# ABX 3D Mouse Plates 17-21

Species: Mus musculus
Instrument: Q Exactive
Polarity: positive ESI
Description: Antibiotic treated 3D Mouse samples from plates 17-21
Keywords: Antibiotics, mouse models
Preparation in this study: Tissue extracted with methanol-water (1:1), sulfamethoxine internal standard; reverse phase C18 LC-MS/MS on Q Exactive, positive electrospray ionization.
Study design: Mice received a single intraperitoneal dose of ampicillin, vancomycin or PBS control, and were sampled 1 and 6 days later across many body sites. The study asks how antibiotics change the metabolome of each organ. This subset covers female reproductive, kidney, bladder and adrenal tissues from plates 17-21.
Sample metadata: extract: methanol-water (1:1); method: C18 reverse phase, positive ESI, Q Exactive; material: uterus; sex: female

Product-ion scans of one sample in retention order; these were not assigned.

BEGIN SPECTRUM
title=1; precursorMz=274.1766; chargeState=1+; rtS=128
90.0553,35
132.0769,100
142.1229,5
274.1756,33
END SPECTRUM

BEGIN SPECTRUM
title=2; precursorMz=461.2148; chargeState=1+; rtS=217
209.9404,3
359.2245,3
443.2038,6
461.2157,100
END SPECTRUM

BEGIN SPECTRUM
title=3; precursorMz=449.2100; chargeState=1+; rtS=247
101.9768,16
449.2064,100
END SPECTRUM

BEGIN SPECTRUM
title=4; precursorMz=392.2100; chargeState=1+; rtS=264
81.0699,9
329.2906,10
392.2135,100
END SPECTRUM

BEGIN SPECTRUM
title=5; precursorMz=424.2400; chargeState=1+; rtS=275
53.9695,2
62.8866,2
197.0782,3
245.0824,3
424.2383,100
END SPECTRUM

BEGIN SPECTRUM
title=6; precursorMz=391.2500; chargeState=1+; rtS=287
68.9872,6
69.0704,12
71.0860,13
88.0058,6
111.0810,8
122.9965,7
145.0655,7
147.1171,8
299.2003,8
327.8815,8
341.2154,8
391.2531,100
END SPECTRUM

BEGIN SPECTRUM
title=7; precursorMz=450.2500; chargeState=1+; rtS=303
59.0170,12
235.2405,17
237.1330,19
250.0609,14
450.2542,100
END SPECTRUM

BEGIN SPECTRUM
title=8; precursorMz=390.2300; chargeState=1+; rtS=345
57.8964,3
67.0546,2
71.0859,5
111.0806,3
149.0970,2
157.1433,3
179.0680,6
190.9004,3
194.0212,3
207.1008,2
259.1311,4
337.6709,3
349.1475,4
390.2336,100
END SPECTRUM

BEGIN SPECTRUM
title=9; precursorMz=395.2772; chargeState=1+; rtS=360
63.8972,2
64.9991,3
67.0546,3
84.9591,3
104.1078,3
124.0577,3
172.0592,3
185.1326,3
225.1857,3
367.7290,3
395.2774,100
END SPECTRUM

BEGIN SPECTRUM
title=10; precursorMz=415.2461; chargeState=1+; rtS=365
191.0412,2
295.7540,2
351.2571,3
415.2458,100
END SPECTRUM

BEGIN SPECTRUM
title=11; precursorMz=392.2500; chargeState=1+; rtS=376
55.0182,2
55.9242,2
60.8901,2
81.0699,2
109.1013,3
111.0801,2
128.9961,2
144.9542,2
214.1440,2
309.8845,2
392.2489,100
END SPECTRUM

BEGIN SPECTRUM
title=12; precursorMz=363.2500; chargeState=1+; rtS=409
53.9643,4
363.2519,100
END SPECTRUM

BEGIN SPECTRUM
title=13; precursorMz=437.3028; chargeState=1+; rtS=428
105.0310,5
112.9996,12
131.1190,4
169.0261,8
184.0732,8
437.3026,100
END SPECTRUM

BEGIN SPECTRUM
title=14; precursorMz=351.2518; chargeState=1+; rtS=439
54.9938,5
71.0860,6
81.0703,7
99.0804,11
107.0860,6
121.1012,6
221.1742,7
277.2162,7
319.2283,11
351.2510,100
END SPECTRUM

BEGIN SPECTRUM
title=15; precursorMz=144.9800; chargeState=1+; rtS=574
62.9295,19
103.9556,10
120.9650,4
121.9662,100
144.9825,3
END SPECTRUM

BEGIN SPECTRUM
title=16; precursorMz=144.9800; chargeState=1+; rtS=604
62.9295,21
103.9555,12
121.9662,100
END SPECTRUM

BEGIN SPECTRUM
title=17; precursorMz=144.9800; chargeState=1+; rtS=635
62.9295,19
103.9557,11
121.9663,100
END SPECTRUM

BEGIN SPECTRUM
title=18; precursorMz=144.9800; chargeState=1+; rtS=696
62.9295,23
103.9556,11
121.9663,100
END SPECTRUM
